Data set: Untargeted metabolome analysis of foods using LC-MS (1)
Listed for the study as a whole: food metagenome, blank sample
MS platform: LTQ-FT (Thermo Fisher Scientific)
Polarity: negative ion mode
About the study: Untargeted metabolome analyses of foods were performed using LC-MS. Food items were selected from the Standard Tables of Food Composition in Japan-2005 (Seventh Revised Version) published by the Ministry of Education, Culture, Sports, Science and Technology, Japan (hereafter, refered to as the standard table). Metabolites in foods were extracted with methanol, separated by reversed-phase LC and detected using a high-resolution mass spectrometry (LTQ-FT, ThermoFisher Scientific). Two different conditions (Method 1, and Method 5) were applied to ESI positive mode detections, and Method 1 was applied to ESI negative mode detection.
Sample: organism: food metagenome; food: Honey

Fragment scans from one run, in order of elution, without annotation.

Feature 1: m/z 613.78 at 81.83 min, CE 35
596.33 / 19%
595.03 / 52%
586.25 / 27%
577.65 / 100%
569.01 / 28%
567.30 / 58%
539.25 / 40%
533.42 / 54%
492.88 / 54%
474.17 / 43%
462.94 / 19%
340.98 / 31%
283.14 / 56%
181.15 / 54%

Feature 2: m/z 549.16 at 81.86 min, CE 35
540.90 / 4%
531.43 / 6%
521.01 / 5%
513.42 / 5%
504.82 / 13%
503.31 / 100%
502.63 / 9%
489.76 / 5%
487.05 / 8%
475.03 / 4%
459.82 / 5%
458.28 / 4%
405.18 / 7%
381.40 / 5%

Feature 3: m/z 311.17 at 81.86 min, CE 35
311.20 / 23%
293.21 / 62%
267.27 / 21%
249.22 / 16%
247.28 / 6%
239.07 / 4%
198.04 / 5%
197.00 / 10%
183.98 / 13%
183.03 / 100%
169.99 / 4%

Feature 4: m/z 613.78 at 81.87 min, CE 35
596.38 / 100%
595.34 / 100%
567.95 / 71%
567.21 / 78%
545.50 / 50%
543.68 / 60%
532.37 / 55%
518.48 / 51%
467.30 / 90%
450.31 / 33%
435.63 / 34%
433.98 / 50%
387.29 / 34%
295.42 / 39%

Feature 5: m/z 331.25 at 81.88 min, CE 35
313.28 / 100%
295.26 / 4%

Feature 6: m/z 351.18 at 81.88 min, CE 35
333.26 / 13%
323.14 / 15%
307.09 / 12%
305.13 / 35%
289.01 / 5%
272.30 / 3%
271.24 / 100%

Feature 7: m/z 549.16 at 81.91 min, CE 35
532.16 / 7%
530.98 / 11%
512.81 / 10%
505.32 / 5%
503.82 / 3%
503.14 / 100%
495.28 / 6%
487.47 / 3%
485.44 / 4%
375.40 / 5%
305.40 / 5%

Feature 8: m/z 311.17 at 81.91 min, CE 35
311.20 / 17%
293.26 / 73%
267.23 / 24%
265.20 / 7%
249.36 / 14%
247.40 / 7%
237.14 / 4%
226.20 / 4%
225.28 / 5%
197.03 / 11%
184.04 / 26%
182.93 / 100%
169.93 / 4%

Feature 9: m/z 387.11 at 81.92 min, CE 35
371.43 / 20%
369.11 / 78%
367.03 / 7%
353.22 / 6%
351.32 / 12%
342.97 / 19%
341.21 / 100%
325.27 / 12%
322.82 / 6%
313.08 / 5%
303.21 / 5%
274.48 / 5%
255.16 / 5%
161.04 / 6%

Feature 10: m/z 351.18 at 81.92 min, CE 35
333.24 / 13%
332.38 / 4%
323.24 / 10%
307.27 / 5%
305.15 / 38%
272.32 / 4%
271.28 / 100%
257.18 / 4%

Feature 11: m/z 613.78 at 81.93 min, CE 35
596.18 / 47%
595.20 / 100%
585.49 / 81%
578.12 / 47%
567.28 / 51%
556.23 / 36%
555.41 / 61%
543.48 / 36%
541.05 / 31%
524.49 / 28%
509.35 / 37%
496.72 / 68%
452.37 / 93%
377.56 / 46%

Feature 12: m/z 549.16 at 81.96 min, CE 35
531.94 / 6%
531.27 / 12%
512.92 / 8%
505.54 / 6%
504.58 / 5%
503.25 / 100%
501.41 / 4%
487.29 / 7%
485.00 / 4%
461.05 / 4%
402.25 / 6%
399.17 / 6%
392.33 / 6%
333.41 / 4%

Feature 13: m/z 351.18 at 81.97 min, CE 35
333.37 / 17%
323.20 / 4%
307.27 / 4%
305.25 / 28%
304.57 / 3%
272.26 / 4%
271.36 / 100%

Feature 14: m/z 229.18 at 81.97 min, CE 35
225.28 / 7%
213.12 / 30%
210.94 / 100%
209.26 / 4%
201.20 / 4%
193.25 / 6%
185.06 / 14%
183.29 / 40%
168.96 / 14%
167.18 / 15%
127.06 / 3%
92.90 / 6%
75.01 / 3%

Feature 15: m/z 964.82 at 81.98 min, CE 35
892.27 / 36%
875.88 / 100%
835.67 / 24%
765.98 / 97%
610.22 / 21%
533.37 / 63%
394.85 / 25%

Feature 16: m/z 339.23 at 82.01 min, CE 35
323.31 / 14%
321.27 / 100%
295.14 / 4%
293.08 / 10%
239.27 / 4%
197.01 / 5%
184.01 / 8%
182.94 / 37%
140.99 / 3%

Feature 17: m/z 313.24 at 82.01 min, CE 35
297.32 / 8%
296.22 / 5%
295.23 / 100%
293.10 / 7%
270.28 / 8%
269.27 / 47%
267.41 / 27%
255.28 / 7%
253.17 / 11%
251.21 / 28%
213.25 / 7%
197.32 / 7%
185.08 / 18%
183.15 / 8%

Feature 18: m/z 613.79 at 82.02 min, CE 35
596.37 / 52%
595.36 / 55%
591.22 / 65%
586.65 / 50%
570.93 / 100%
567.48 / 39%
553.27 / 61%
541.30 / 44%
485.48 / 54%
452.29 / 48%
387.23 / 64%
371.12 / 50%
326.92 / 38%
307.38 / 67%

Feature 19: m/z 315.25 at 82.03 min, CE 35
300.09 / 6%
299.25 / 9%
298.32 / 4%
297.32 / 100%
295.26 / 6%
293.40 / 5%
279.24 / 5%
271.14 / 10%
269.24 / 9%
255.31 / 6%
253.31 / 18%

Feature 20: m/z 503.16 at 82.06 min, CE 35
485.70 / 16%
484.92 / 59%
467.17 / 24%
459.18 / 45%
457.21 / 100%
456.30 / 29%
449.64 / 25%
413.41 / 29%
341.24 / 23%
323.09 / 45%
262.96 / 29%
221.04 / 34%
179.05 / 39%
160.90 / 36%

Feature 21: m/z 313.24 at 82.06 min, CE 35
298.15 / 6%
297.23 / 6%
295.35 / 100%
269.20 / 47%
267.28 / 39%
253.15 / 21%
251.28 / 48%
247.50 / 4%
241.13 / 7%
227.31 / 5%
213.19 / 6%
199.25 / 9%
197.12 / 18%
185.04 / 20%

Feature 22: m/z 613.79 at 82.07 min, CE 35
613.56 / 16%
596.54 / 49%
595.85 / 100%
595.14 / 28%
584.80 / 33%
580.25 / 12%
568.36 / 45%
567.27 / 39%
553.61 / 20%
537.70 / 29%
515.92 / 13%
351.22 / 32%
285.20 / 40%
268.27 / 21%

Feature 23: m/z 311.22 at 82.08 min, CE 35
311.21 / 18%
293.30 / 61%
267.21 / 26%
265.28 / 13%
251.15 / 3%
249.28 / 12%
247.23 / 6%
240.59 / 3%
198.06 / 6%
197.12 / 13%
184.01 / 17%
183.07 / 100%
170.02 / 5%

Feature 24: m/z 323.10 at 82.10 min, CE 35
305.24 / 50%
235.15 / 15%
233.08 / 77%
221.06 / 15%
203.10 / 11%
179.03 / 12%
166.96 / 6%
160.92 / 100%
143.05 / 21%
130.94 / 8%
124.99 / 4%
118.93 / 6%
112.97 / 28%
100.97 / 22%

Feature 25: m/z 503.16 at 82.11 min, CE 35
503.39 / 12%
485.29 / 53%
484.63 / 15%
467.15 / 19%
458.91 / 46%
457.12 / 49%
448.53 / 16%
415.48 / 21%
341.18 / 84%
323.13 / 100%
280.49 / 21%
262.86 / 29%
220.93 / 32%
178.96 / 42%

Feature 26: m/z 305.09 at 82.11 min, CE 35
287.12 / 56%
286.23 / 26%
244.90 / 29%
215.06 / 31%
207.33 / 16%
196.98 / 15%
185.03 / 15%
178.96 / 19%
165.07 / 15%
161.11 / 29%
142.94 / 100%
124.98 / 30%
112.97 / 19%
96.97 / 19%

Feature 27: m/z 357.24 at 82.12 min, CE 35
341.30 / 18%
339.27 / 100%
323.35 / 8%
311.12 / 3%
299.25 / 3%
257.34 / 4%

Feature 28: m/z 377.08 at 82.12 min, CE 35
359.65 / 24%
359.01 / 57%
342.26 / 9%
341.14 / 100%
333.28 / 47%
305.10 / 10%
297.49 / 12%
293.04 / 26%
287.19 / 17%
269.39 / 9%
262.79 / 11%
178.96 / 73%
171.22 / 8%
160.91 / 82%

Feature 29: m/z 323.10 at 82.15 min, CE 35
305.10 / 57%
293.20 / 5%
274.93 / 6%
235.19 / 8%
233.04 / 87%
221.04 / 18%
215.08 / 5%
203.06 / 9%
179.05 / 19%
160.99 / 100%
142.94 / 21%
125.02 / 6%
112.97 / 24%
100.88 / 24%

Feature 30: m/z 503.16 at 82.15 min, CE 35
485.50 / 39%
484.54 / 37%
483.80 / 13%
459.50 / 21%
456.82 / 12%
443.36 / 11%
441.19 / 17%
341.05 / 45%
323.17 / 100%
281.12 / 10%
263.08 / 27%
221.07 / 36%
178.96 / 17%
160.99 / 55%

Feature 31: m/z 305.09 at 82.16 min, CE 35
287.26 / 100%
286.46 / 58%
285.23 / 27%
277.28 / 22%
274.97 / 36%
261.07 / 59%
233.13 / 28%
215.06 / 63%
196.99 / 28%
160.98 / 65%
143.03 / 88%
126.96 / 26%
124.90 / 53%
96.86 / 24%

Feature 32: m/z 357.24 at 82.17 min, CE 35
341.40 / 11%
339.24 / 100%
323.24 / 13%
313.35 / 7%
299.23 / 4%
270.91 / 4%

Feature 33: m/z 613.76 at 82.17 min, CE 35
596.41 / 36%
595.56 / 56%
577.32 / 40%
570.27 / 100%
567.01 / 28%
561.29 / 20%
494.17 / 19%
478.32 / 70%
410.54 / 19%
409.43 / 48%
369.52 / 19%
317.98 / 31%
288.42 / 19%
217.36 / 39%

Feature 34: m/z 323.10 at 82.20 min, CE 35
305.12 / 53%
279.28 / 6%
275.13 / 6%
235.15 / 9%
233.09 / 86%
221.08 / 20%
215.09 / 5%
203.12 / 14%
178.98 / 16%
160.91 / 100%
143.01 / 32%
130.92 / 5%
112.95 / 27%
100.90 / 23%

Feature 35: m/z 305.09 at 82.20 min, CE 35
287.26 / 85%
286.32 / 49%
275.07 / 29%
261.21 / 38%
260.23 / 20%
215.12 / 48%
197.14 / 21%
179.07 / 22%
161.15 / 30%
142.98 / 100%
127.00 / 40%
112.97 / 35%
111.17 / 24%
100.98 / 20%

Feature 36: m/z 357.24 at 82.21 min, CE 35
341.40 / 12%
339.28 / 100%
323.23 / 13%
315.37 / 3%
313.07 / 4%
297.25 / 5%
285.27 / 5%
271.19 / 4%
215.08 / 4%

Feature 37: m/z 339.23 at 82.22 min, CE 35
339.24 / 3%
323.28 / 15%
321.23 / 100%
295.18 / 8%
293.14 / 10%
275.27 / 4%
271.16 / 5%
267.45 / 3%
183.95 / 5%
183.00 / 29%

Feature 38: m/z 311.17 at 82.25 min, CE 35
311.30 / 28%
293.31 / 100%
288.26 / 4%
283.35 / 8%
269.30 / 6%
267.13 / 37%
249.30 / 9%
247.24 / 11%
239.21 / 9%
198.14 / 5%
197.11 / 13%
184.00 / 14%
182.98 / 95%
169.91 / 13%

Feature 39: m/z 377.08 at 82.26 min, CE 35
359.39 / 40%
358.25 / 25%
341.02 / 100%
333.20 / 31%
331.19 / 28%
315.44 / 26%
296.26 / 36%
293.17 / 32%
280.81 / 35%
262.83 / 56%
215.17 / 22%
178.94 / 100%
161.02 / 61%
142.99 / 22%

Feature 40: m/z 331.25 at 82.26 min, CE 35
313.37 / 100%
287.22 / 3%

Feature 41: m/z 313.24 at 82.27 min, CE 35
297.35 / 13%
295.33 / 100%
293.36 / 7%
270.08 / 8%
269.22 / 49%
267.31 / 14%
265.21 / 7%
253.24 / 17%
251.32 / 26%
249.35 / 7%
199.17 / 21%
197.16 / 10%
184.54 / 8%
183.01 / 10%

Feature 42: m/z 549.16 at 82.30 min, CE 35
548.94 / 9%
531.47 / 9%
517.40 / 6%
513.41 / 9%
505.31 / 5%
503.25 / 100%
469.41 / 4%
369.05 / 3%
274.98 / 5%
267.50 / 5%

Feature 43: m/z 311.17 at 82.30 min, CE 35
311.27 / 12%
293.22 / 100%
267.26 / 28%
265.23 / 13%
253.12 / 6%
249.27 / 19%
247.13 / 12%
225.22 / 10%
211.32 / 8%
197.92 / 6%
197.09 / 15%
184.00 / 28%
183.04 / 97%
170.10 / 7%

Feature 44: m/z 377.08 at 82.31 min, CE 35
359.25 / 38%
358.39 / 31%
341.15 / 59%
333.46 / 11%
329.26 / 10%
323.24 / 9%
296.38 / 11%
281.03 / 13%
262.96 / 23%
250.63 / 16%
221.07 / 37%
179.09 / 100%
161.02 / 63%
143.03 / 10%

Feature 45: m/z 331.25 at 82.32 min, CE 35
315.24 / 3%
313.25 / 100%
287.21 / 4%

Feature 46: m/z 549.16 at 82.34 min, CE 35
531.76 / 9%
530.90 / 17%
521.02 / 4%
519.26 / 3%
505.04 / 6%
503.23 / 100%
487.45 / 4%
447.20 / 6%
426.66 / 3%

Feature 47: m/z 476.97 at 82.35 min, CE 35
477.29 / 4%
458.99 / 11%
458.02 / 9%
433.02 / 15%
432.04 / 5%
431.26 / 9%
430.18 / 4%
416.40 / 5%
413.11 / 59%
393.14 / 100%
293.10 / 4%

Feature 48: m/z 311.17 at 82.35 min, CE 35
311.31 / 16%
293.21 / 77%
269.32 / 5%
267.29 / 27%
253.13 / 5%
249.28 / 16%
248.35 / 5%
243.01 / 5%
239.10 / 7%
198.10 / 6%
197.03 / 7%
184.03 / 17%
182.99 / 100%
170.07 / 5%

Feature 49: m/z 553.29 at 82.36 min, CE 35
536.32 / 3%
535.37 / 12%
531.36 / 3%
509.44 / 51%
491.43 / 100%
309.22 / 4%

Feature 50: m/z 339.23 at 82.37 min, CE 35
339.23 / 6%
323.20 / 21%
321.28 / 100%
303.19 / 9%
295.28 / 5%
294.42 / 6%
293.18 / 7%
275.30 / 4%
251.21 / 6%
184.01 / 3%
183.06 / 33%

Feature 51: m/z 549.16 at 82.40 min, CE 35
531.25 / 13%
530.57 / 8%
513.34 / 4%
505.56 / 4%
503.34 / 100%
477.46 / 5%
476.61 / 3%
385.52 / 3%
339.01 / 4%
243.43 / 3%
197.39 / 3%
166.90 / 3%

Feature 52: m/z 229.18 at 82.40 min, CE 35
213.08 / 15%
211.08 / 100%
201.14 / 7%
198.95 / 6%
197.00 / 5%
186.13 / 5%
185.28 / 20%
183.16 / 69%
173.05 / 6%
169.02 / 22%
156.94 / 3%
153.17 / 9%
141.13 / 4%
108.16 / 4%

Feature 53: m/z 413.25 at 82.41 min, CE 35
395.14 / 8%
392.97 / 22%
337.29 / 100%

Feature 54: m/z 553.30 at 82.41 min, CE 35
534.85 / 3%
509.44 / 39%
491.24 / 100%
481.38 / 5%
465.26 / 5%
447.37 / 4%
367.34 / 4%

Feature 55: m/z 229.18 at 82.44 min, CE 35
213.14 / 16%
212.30 / 12%
211.11 / 100%
200.99 / 16%
199.11 / 4%
185.14 / 16%
183.25 / 65%
169.00 / 4%
167.16 / 11%
160.99 / 4%
139.25 / 5%
135.10 / 5%
92.96 / 4%

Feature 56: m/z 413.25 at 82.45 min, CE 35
395.11 / 5%
393.14 / 15%
369.06 / 4%
337.35 / 100%
293.36 / 4%

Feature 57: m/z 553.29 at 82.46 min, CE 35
535.54 / 6%
534.87 / 14%
526.36 / 3%
517.21 / 5%
509.38 / 75%
491.46 / 100%
481.32 / 9%
465.48 / 5%
339.35 / 3%
309.24 / 8%

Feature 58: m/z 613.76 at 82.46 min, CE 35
603.80 / 56%
596.35 / 27%
595.17 / 17%
593.10 / 49%
577.14 / 39%
569.51 / 100%
533.69 / 36%
503.16 / 88%
415.30 / 30%
375.26 / 32%

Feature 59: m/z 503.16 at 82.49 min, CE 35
485.34 / 31%
459.21 / 21%
457.68 / 20%
456.92 / 26%
442.94 / 10%
440.71 / 34%
413.29 / 18%
412.37 / 10%
341.07 / 20%
323.18 / 100%
262.98 / 23%
221.14 / 39%
178.97 / 24%
161.05 / 28%

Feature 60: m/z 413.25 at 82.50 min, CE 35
395.38 / 4%
393.12 / 11%
337.30 / 100%
293.13 / 4%

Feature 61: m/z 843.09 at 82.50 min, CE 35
826.01 / 96%
825.30 / 71%
824.09 / 12%
805.88 / 38%
803.32 / 100%
799.78 / 43%
799.09 / 24%
782.31 / 51%
557.23 / 71%
507.41 / 41%

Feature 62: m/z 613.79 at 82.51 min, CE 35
613.89 / 37%
599.25 / 30%
595.35 / 100%
588.38 / 24%
568.02 / 59%
567.30 / 59%
546.08 / 43%
435.14 / 35%
412.14 / 28%
379.52 / 37%
333.00 / 22%
323.65 / 25%
268.61 / 33%
241.30 / 30%

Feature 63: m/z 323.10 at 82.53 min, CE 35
305.19 / 56%
279.18 / 10%
275.13 / 8%
263.09 / 6%
245.09 / 5%
235.01 / 6%
233.09 / 85%
221.09 / 17%
203.06 / 18%
178.98 / 16%
160.99 / 100%
142.94 / 36%
112.89 / 29%
100.97 / 14%

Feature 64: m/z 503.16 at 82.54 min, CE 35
485.79 / 13%
484.85 / 40%
467.22 / 17%
459.29 / 14%
457.14 / 33%
413.42 / 14%
340.95 / 43%
323.19 / 100%
317.13 / 13%
280.74 / 16%
220.95 / 25%
219.18 / 12%
178.81 / 25%
160.94 / 36%

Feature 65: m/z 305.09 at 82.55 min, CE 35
287.25 / 96%
286.51 / 50%
274.96 / 37%
260.91 / 31%
233.36 / 28%
231.01 / 20%
215.21 / 46%
178.86 / 25%
166.96 / 21%
160.94 / 42%
143.00 / 100%
127.13 / 26%
124.99 / 37%
112.98 / 40%

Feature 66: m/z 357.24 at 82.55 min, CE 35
341.18 / 19%
339.30 / 100%
323.34 / 6%
297.21 / 3%
285.17 / 6%
257.19 / 5%

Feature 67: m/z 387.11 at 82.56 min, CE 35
371.37 / 30%
369.28 / 57%
368.13 / 10%
351.05 / 5%
343.08 / 11%
341.14 / 100%
329.11 / 6%
322.97 / 4%
309.02 / 5%
298.82 / 6%
241.39 / 4%
199.41 / 4%
178.97 / 5%
158.86 / 7%

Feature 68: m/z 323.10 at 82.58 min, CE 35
305.17 / 52%
279.08 / 6%
235.18 / 7%
233.08 / 98%
221.09 / 17%
215.09 / 9%
203.12 / 12%
178.97 / 19%
161.01 / 100%
142.96 / 20%
125.12 / 9%
118.96 / 6%
113.03 / 29%
100.98 / 22%

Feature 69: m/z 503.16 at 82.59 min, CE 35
485.28 / 31%
484.31 / 24%
459.56 / 53%
457.23 / 70%
443.22 / 17%
441.33 / 21%
340.75 / 14%
323.06 / 100%
280.93 / 18%
262.95 / 34%
221.09 / 41%
197.23 / 20%
178.98 / 26%
161.06 / 37%

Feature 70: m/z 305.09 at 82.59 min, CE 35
287.12 / 100%
286.23 / 21%
261.07 / 27%
246.94 / 17%
245.01 / 29%
214.99 / 46%
197.11 / 27%
178.97 / 29%
161.00 / 44%
155.03 / 18%
143.01 / 99%
126.88 / 18%
113.01 / 27%
96.86 / 37%

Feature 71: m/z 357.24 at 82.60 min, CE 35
341.40 / 13%
339.35 / 100%
323.36 / 12%
321.27 / 4%
313.12 / 4%
299.25 / 4%
285.33 / 4%

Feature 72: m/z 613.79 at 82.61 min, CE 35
596.26 / 19%
595.37 / 100%
568.51 / 38%
552.67 / 21%
545.16 / 60%
478.47 / 25%
457.64 / 23%
455.35 / 30%
452.22 / 25%
444.47 / 29%
424.57 / 26%
402.32 / 38%
373.24 / 18%
204.93 / 20%

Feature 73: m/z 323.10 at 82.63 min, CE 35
305.11 / 38%
293.09 / 6%
275.03 / 9%
235.04 / 6%
233.10 / 77%
221.12 / 24%
203.04 / 14%
178.98 / 15%
160.98 / 100%
143.08 / 20%
130.98 / 11%
125.06 / 8%
112.85 / 38%
101.02 / 15%

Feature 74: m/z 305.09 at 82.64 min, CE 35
287.18 / 100%
286.23 / 45%
274.92 / 18%
261.10 / 38%
230.86 / 30%
221.02 / 30%
215.02 / 59%
197.11 / 30%
178.96 / 42%
161.03 / 81%
143.12 / 75%
126.98 / 27%
124.94 / 48%
112.92 / 34%

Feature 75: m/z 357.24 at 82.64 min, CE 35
341.26 / 12%
340.08 / 6%
339.19 / 100%
323.36 / 20%
315.35 / 15%
299.24 / 8%
285.13 / 13%
270.94 / 6%
263.36 / 4%
227.28 / 6%
223.36 / 4%
215.41 / 16%
199.47 / 8%
157.20 / 5%

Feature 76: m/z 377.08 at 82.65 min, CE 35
359.56 / 35%
358.42 / 47%
348.86 / 15%
341.19 / 96%
340.47 / 26%
335.29 / 15%
333.21 / 22%
309.39 / 16%
285.33 / 41%
263.07 / 39%
221.06 / 31%
178.98 / 84%
161.00 / 100%
112.95 / 18%

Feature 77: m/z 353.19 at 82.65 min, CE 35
337.22 / 9%
335.30 / 59%
334.62 / 4%
309.21 / 57%
291.32 / 100%
281.29 / 4%
265.33 / 8%
259.28 / 15%

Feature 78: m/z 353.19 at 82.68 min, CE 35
337.38 / 14%
335.33 / 42%
309.29 / 35%
291.32 / 100%
281.27 / 8%
265.26 / 7%
259.36 / 8%

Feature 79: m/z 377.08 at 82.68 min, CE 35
359.10 / 79%
341.13 / 100%
333.47 / 17%
323.04 / 17%
304.98 / 15%
303.24 / 14%
296.16 / 14%
280.95 / 22%
261.09 / 15%
250.76 / 27%
221.03 / 12%
178.93 / 93%
164.05 / 12%
161.03 / 60%

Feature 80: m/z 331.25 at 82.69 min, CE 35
315.30 / 4%
313.26 / 100%

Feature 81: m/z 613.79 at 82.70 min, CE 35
595.70 / 94%
584.31 / 50%
575.32 / 40%
570.64 / 32%
567.48 / 56%
550.52 / 39%
540.02 / 37%
533.28 / 39%
496.04 / 38%
423.52 / 100%
330.98 / 92%
301.01 / 76%
283.11 / 33%
263.92 / 54%

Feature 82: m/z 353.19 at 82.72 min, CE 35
337.30 / 11%
335.22 / 55%
309.21 / 48%
291.28 / 100%
281.14 / 6%
265.32 / 9%
259.25 / 7%

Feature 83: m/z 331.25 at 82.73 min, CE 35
315.17 / 4%
313.38 / 100%

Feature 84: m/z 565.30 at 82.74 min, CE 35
521.23 / 37%
503.45 / 100%
493.28 / 4%
477.37 / 4%
469.49 / 3%
459.27 / 7%

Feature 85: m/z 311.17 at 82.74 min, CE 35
311.24 / 17%
293.26 / 71%
267.35 / 38%
266.36 / 11%
249.31 / 15%
247.25 / 5%
239.11 / 9%
212.15 / 4%
211.30 / 4%
198.11 / 4%
197.00 / 6%
185.05 / 4%
183.98 / 20%
183.00 / 100%

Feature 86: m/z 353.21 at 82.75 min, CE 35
337.36 / 6%
335.22 / 50%
309.31 / 33%
308.58 / 5%
291.23 / 100%
281.31 / 12%
265.36 / 8%
259.19 / 11%

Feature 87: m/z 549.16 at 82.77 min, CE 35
531.08 / 30%
509.11 / 7%
503.31 / 100%
487.47 / 5%
485.28 / 5%
469.73 / 10%
469.08 / 8%
462.53 / 10%
460.99 / 5%
450.40 / 6%
449.39 / 13%
401.29 / 4%
303.20 / 8%
271.02 / 11%

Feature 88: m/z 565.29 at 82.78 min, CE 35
546.98 / 6%
521.35 / 39%
503.38 / 100%
493.41 / 11%
459.34 / 7%
415.33 / 3%

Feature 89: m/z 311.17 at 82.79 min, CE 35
311.28 / 24%
293.35 / 68%
292.28 / 4%
267.39 / 40%
266.21 / 11%
265.26 / 8%
253.32 / 4%
249.36 / 14%
239.31 / 5%
197.07 / 12%
184.12 / 25%
182.99 / 100%
170.13 / 5%

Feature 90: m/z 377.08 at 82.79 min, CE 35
359.27 / 66%
358.35 / 49%
340.96 / 100%
333.31 / 13%
332.50 / 22%
315.72 / 14%
297.13 / 23%
293.31 / 15%
281.01 / 19%
271.30 / 26%
250.94 / 13%
178.98 / 98%
161.01 / 71%
143.02 / 23%

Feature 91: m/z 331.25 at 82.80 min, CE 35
313.29 / 100%
